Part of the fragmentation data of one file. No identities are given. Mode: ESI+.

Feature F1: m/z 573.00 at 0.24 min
196.9729 | 6 / 302.0808 | 8 / 413.1200 | 4 / 417.1056 | 6 / 430.1182 | 6
441.0906 | 11 / 458.1054 | 20 / 459.0873 | 16 / 476.0997 | 70 / 555.0911 | 6
556.0793 | 100

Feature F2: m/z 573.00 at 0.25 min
196.9737 | 6 / 302.0806 | 8 / 413.1218 | 4 / 417.1071 | 5 / 430.1402 | 7
441.0938 | 11 / 458.1068 | 20 / 459.0895 | 16 / 476.1007 | 70 / 555.0933 | 6
556.0821 | 100

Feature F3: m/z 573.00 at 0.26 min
196.9729 | 6 / 302.0818 | 8 / 413.1215 | 4 / 417.1067 | 6 / 430.1408 | 7
441.0956 | 11 / 458.1070 | 20 / 459.0898 | 16 / 476.1011 | 70 / 555.0934 | 6
556.0821 | 100

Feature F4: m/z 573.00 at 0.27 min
196.9747 | 6 / 302.0801 | 8 / 413.1191 | 4 / 417.1036 | 6 / 430.1376 | 7
441.0933 | 11 / 458.1058 | 20 / 459.0884 | 16 / 476.0995 | 70 / 555.0920 | 6
556.0797 | 100

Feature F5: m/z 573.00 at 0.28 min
196.9740 | 6 / 302.0845 | 8 / 413.1189 | 4 / 417.1028 | 6 / 430.1364 | 7
441.0914 | 11 / 458.1037 | 20 / 459.0863 | 16 / 476.0981 | 70 / 555.0915 | 6
556.0771 | 100

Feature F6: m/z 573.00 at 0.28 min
196.9734 | 6 / 302.0829 | 8 / 413.1189 | 4 / 417.1041 | 6 / 430.1398 | 7
441.0916 | 11 / 458.1045 | 20 / 459.0862 | 16 / 476.0987 | 70 / 555.0914 | 6
556.0773 | 100

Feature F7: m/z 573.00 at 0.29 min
196.9722 | 6 / 302.0776 | 8 / 413.1167 | 4 / 417.1022 | 6 / 430.1383 | 7
441.0904 | 11 / 458.1031 | 20 / 459.0847 | 16 / 476.0979 | 70 / 555.0906 | 6
556.0753 | 100

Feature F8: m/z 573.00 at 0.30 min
196.9721 | 6 / 302.0781 | 8 / 413.1156 | 4 / 417.1014 | 6 / 430.1378 | 7
441.0900 | 11 / 458.1016 | 20 / 459.0845 | 16 / 476.0976 | 70 / 555.0900 | 6
556.0748 | 100

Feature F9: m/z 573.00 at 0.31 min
196.9703 | 6 / 302.0793 | 8 / 413.1141 | 4 / 417.1012 | 6 / 430.1186 | 6
441.0898 | 11 / 458.0999 | 20 / 459.0829 | 16 / 476.0951 | 70 / 555.0878 | 6
556.0729 | 100

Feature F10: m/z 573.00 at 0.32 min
196.9696 | 6 / 302.0807 | 8 / 413.1163 | 4 / 417.1009 | 6 / 430.1176 | 6
441.0903 | 11 / 458.1016 | 20 / 459.0845 | 16 / 476.0971 | 70 / 555.0883 | 6
556.0745 | 100

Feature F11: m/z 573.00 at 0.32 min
196.9705 | 6 / 302.0821 | 8 / 413.1179 | 4 / 417.1011 | 6 / 430.1426 | 7
441.0913 | 12 / 458.1025 | 21 / 459.0856 | 17 / 476.0986 | 74 / 555.0912 | 6
556.0479 | 100 / 556.7139 | 5

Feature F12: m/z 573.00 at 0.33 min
196.9712 | 6 / 302.0830 | 8 / 413.1180 | 4 / 417.1038 | 6 / 430.1418 | 7
441.0920 | 12 / 458.1039 | 21 / 459.0863 | 17 / 476.0986 | 74 / 555.0896 | 6
556.0479 | 100 / 556.7136 | 5

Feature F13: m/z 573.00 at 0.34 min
196.9753 | 6 / 302.0847 | 8 / 413.1199 | 4 / 417.1050 | 6 / 430.1437 | 7
441.0933 | 11 / 458.1060 | 20 / 459.0892 | 16 / 476.1002 | 71 / 555.0920 | 6
556.0778 | 100

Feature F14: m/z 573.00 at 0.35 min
196.9770 | 5 / 302.0855 | 8 / 413.1212 | 4 / 417.1054 | 6 / 430.1449 | 7
441.0944 | 11 / 458.1060 | 20 / 459.0897 | 16 / 476.1016 | 70 / 555.0919 | 6
556.0795 | 100

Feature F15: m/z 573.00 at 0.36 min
196.9749 | 5 / 302.0831 | 8 / 413.1192 | 4 / 417.1050 | 6 / 430.1451 | 7
441.0931 | 11 / 458.1056 | 20 / 459.0889 | 16 / 476.1013 | 70 / 555.0922 | 6
556.0792 | 100

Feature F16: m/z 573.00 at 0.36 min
196.9737 | 6 / 302.0834 | 8 / 413.1192 | 4 / 417.1047 | 6 / 430.1449 | 7
441.0923 | 11 / 458.1051 | 20 / 459.0881 | 16 / 476.1003 | 70 / 555.0918 | 6
556.0774 | 100

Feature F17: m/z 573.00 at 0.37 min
196.9736 | 5 / 302.0840 | 8 / 413.1186 | 4 / 417.1087 | 5 / 430.1444 | 7
441.0918 | 11 / 458.1066 | 20 / 459.0875 | 16 / 476.1000 | 70 / 555.0926 | 6
556.0769 | 100

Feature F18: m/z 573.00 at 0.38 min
196.9741 | 5 / 302.0822 | 8 / 413.1200 | 4 / 417.1070 | 5 / 430.1447 | 7
441.0919 | 11 / 458.1068 | 20 / 459.0877 | 16 / 476.1004 | 71 / 555.0927 | 6
556.0778 | 100

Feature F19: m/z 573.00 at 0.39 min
196.9738 | 5 / 302.0836 | 8 / 413.1201 | 4 / 417.1078 | 6 / 430.1375 | 7
441.0929 | 11 / 458.1079 | 20 / 459.0881 | 16 / 476.1001 | 71 / 555.0942 | 6
556.0779 | 100

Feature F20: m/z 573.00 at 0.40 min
196.9738 | 5 / 302.0844 | 8 / 413.1205 | 4 / 417.1081 | 6 / 430.1376 | 7
441.0932 | 11 / 458.1082 | 20 / 459.0877 | 16 / 476.1002 | 71 / 555.0947 | 6
556.0783 | 100

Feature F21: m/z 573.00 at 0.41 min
196.9727 | 5 / 302.0835 | 8 / 413.1174 | 4 / 417.1091 | 5 / 430.1361 | 7
441.0918 | 11 / 458.1077 | 20 / 459.0869 | 16 / 476.0988 | 71 / 555.0929 | 6
556.0765 | 100

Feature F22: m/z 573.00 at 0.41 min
196.9730 | 5 / 302.0878 | 8 / 413.1188 | 4 / 417.1113 | 5 / 430.1380 | 7
441.0939 | 11 / 458.1094 | 20 / 459.0889 | 16 / 476.1015 | 70 / 555.0945 | 6
556.0785 | 100

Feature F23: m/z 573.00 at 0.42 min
196.9734 | 5 / 302.0864 | 8 / 413.1172 | 4 / 417.1104 | 5 / 430.1375 | 7
441.0933 | 11 / 458.1091 | 20 / 459.0885 | 16 / 476.1021 | 70 / 555.0937 | 6
556.0779 | 100

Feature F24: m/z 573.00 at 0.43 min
196.9719 | 6 / 302.0852 | 8 / 413.1171 | 4 / 417.1079 | 5 / 430.1370 | 7
441.0919 | 11 / 458.1087 | 20 / 459.0877 | 16 / 476.1003 | 71 / 555.0918 | 6
556.0773 | 100

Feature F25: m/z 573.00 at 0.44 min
196.9741 | 6 / 302.0859 | 8 / 413.1172 | 4 / 417.1079 | 5 / 430.1380 | 7
441.0911 | 11 / 458.1082 | 20 / 459.0874 | 16 / 476.1004 | 71 / 555.0929 | 6
556.0764 | 100

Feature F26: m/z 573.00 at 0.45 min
196.9732 | 6 / 302.0850 | 8 / 413.1154 | 4 / 417.1078 | 5 / 430.1440 | 7
441.0917 | 11 / 458.1067 | 20 / 459.0869 | 16 / 476.1011 | 71 / 555.0917 | 6
556.0754 | 100

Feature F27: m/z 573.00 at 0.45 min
196.9697 | 6 / 302.0856 | 8 / 413.1152 | 4 / 417.1057 | 5 / 430.1339 | 7
441.0900 | 11 / 458.1048 | 20 / 459.0855 | 16 / 476.0986 | 71 / 555.0905 | 6
556.0729 | 100

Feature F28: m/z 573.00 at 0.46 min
196.9704 | 6 / 302.0872 | 8 / 413.1166 | 4 / 417.1062 | 6 / 430.1347 | 7
441.0918 | 11 / 458.1054 | 20 / 459.0864 | 16 / 476.0997 | 71 / 555.0926 | 6
556.0746 | 100

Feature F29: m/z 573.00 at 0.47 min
196.9741 | 6 / 302.0873 | 8 / 413.1195 | 4 / 417.1051 | 5 / 430.1212 | 6
441.0939 | 11 / 458.1076 | 20 / 459.0882 | 16 / 476.1034 | 71 / 555.0942 | 6
556.0785 | 100

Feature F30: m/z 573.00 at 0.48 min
196.9725 | 6 / 302.0911 | 8 / 413.1212 | 4 / 417.1066 | 5 / 430.1382 | 7
441.0933 | 11 / 458.1093 | 20 / 459.0889 | 16 / 476.1054 | 71 / 555.0952 | 6
556.0797 | 100

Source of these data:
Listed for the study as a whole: Serratia, Stenotrophomonas, Pantoea, Xenorhabdus
Acquired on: LTQ Velos
Material: bacterial culture extract
Project: Desferrioxamine from 9 bacteria in insects that feed from cycads
MassIVE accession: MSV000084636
